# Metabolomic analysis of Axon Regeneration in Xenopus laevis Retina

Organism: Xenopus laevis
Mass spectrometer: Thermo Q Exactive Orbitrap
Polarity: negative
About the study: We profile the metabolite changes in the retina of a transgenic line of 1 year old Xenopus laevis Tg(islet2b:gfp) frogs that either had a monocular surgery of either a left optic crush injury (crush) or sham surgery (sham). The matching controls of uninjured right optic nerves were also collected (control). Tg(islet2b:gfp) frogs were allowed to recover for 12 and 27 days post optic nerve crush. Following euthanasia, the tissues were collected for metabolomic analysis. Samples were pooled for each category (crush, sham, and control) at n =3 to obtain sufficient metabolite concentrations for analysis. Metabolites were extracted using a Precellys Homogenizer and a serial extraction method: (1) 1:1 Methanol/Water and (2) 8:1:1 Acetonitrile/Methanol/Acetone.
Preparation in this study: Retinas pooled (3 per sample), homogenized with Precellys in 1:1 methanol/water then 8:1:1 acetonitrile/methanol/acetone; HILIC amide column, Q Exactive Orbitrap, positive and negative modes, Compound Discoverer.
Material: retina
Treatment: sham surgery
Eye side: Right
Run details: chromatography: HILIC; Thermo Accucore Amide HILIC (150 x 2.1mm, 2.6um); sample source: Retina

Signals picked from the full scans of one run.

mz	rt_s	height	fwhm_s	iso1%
92.0058	757	3.0e4	5	-
248.9606	757	2.9e4	5	-
82.9706	757	2.8e4	3	-
119.0339	757	2.7e4	5	-
286.0812	757	2.7e4	6	13
184.8859	757	2.3e4	5	-
155.8733	757	2.2e4	4	-
194.9148	757	2.0e4	4	-
259.8163	757	2.0e4	6	-
174.9554	757	1.9e4	5	-
209.8334	757	1.9e4	4	-
381.1603	757	1.8e4	6	14
191.8546	757	1.7e4	6	-
138.8592	757	1.5e4	5	-
214.1347	757	1.4e4	6	-
188.9712	757	1.4e4	4	-
200.1189	757	1.4e4	6	-
223.8492	757	1.4e4	5	-
182.8961	757	1.4e4	4	-
194.9882	757	1.3e4	5	-
186.8829	757	1.3e4	4	-
93.0067	757	1.2e4	5	-
129.9748	757	1.1e4	5	-
218.9595	757	1.1e4	5	-
185.8651	757	1.1e4	5	-
123.9010	757	1.1e4	9	-
262.9763	757	1.1e4	5	-
159.8443	757	1.1e4	6	-
126.8800	757	1.1e4	5	-
148.0065	757	1.1e4	6	-
146.9377	757	1.1e4	6	-
159.8779	757	1.0e4	5	-
119.9459	757	1.0e4	8	-
173.0843	757	9.7e3	5	-
92.9268	757	9.4e3	6	-
316.9482	757	9.4e3	4	-
189.9310	757	9.2e3	6	-
170.9435	757	9.1e3	6	-
179.9021	757	9.1e3	5	-
203.9468	757	8.9e3	6	-
228.9939	757	8.7e3	6	-
140.9118	757	8.5e3	6	-
258.9161	757	8.3e3	5	-
150.9407	757	8.3e3	5	-
203.7987	757	8.3e3	9	-
196.9119	757	8.1e3	7	-
177.8441	757	8.1e3	6	-
439.6845	757	7.6e3	9	-
248.8871	757	7.6e3	5	-
169.8732	757	7.3e3	6	-
179.8412	757	7.3e3	6	-
136.9088	757	7.3e3	5	-
142.9089	757	7.2e3	8	-
206.9441	757	7.0e3	5	-
264.9346	757	6.9e3	5	-
307.9608	757	6.7e3	5	-
105.9593	757	6.7e3	5	-
128.8770	757	6.6e3	6	-
196.9465	757	6.5e3	6	-
238.9316	757	6.3e3	6	-
174.8642	757	6.2e3	6	-
118.9297	757	6.0e3	5	-
157.8717	757	5.9e3	6	-
330.9639	757	5.9e3	12	-
298.0966	757	5.8e3	6	-
171.8704	757	5.7e3	5	-
222.0801	757	5.6e3	6	-
272.9318	757	5.5e3	8	-
250.1117	757	5.4e3	6	-
443.6784	757	5.4e3	4	-
182.0219	757	5.1e3	5	-
305.9634	757	5.0e3	5	-
168.8747	757	4.9e3	9	-
344.9793	757	4.7e3	7	-
232.1090	757	4.6e3	6	-
137.0082	757	4.6e3	6	-
384.9358	757	4.6e3	4	-
157.8622	757	4.5e3	9	-
182.9880	757	4.5e3	7	-
162.9021	757	4.4e3	5	-
270.0654	757	4.4e3	9	-
262.9030	757	4.3e3	8	-
192.9284	757	4.3e3	8	-
284.0810	757	4.0e3	10	-
141.8671	757	4.0e3	6	-
241.7578	757	3.9e3	5	-
130.9556	757	3.9e3	7	-
94.9239	757	3.9e3	9	-
208.8264	757	3.9e3	5	-
121.9430	757	3.9e3	4	-
161.8490	757	3.9e3	5	-
152.8829	757	3.8e3	6	-
157.8703	757	3.7e3	5	-
140.9852	757	3.7e3	5	-
68.9944	757	3.6e3	6	-
167.9310	757	3.6e3	6	-
88.0028	757	3.5e3	13	-
206.7886	757	3.5e3	4	-
116.9714	757	3.5e3	5	-
208.7863	757	3.4e3	5	-
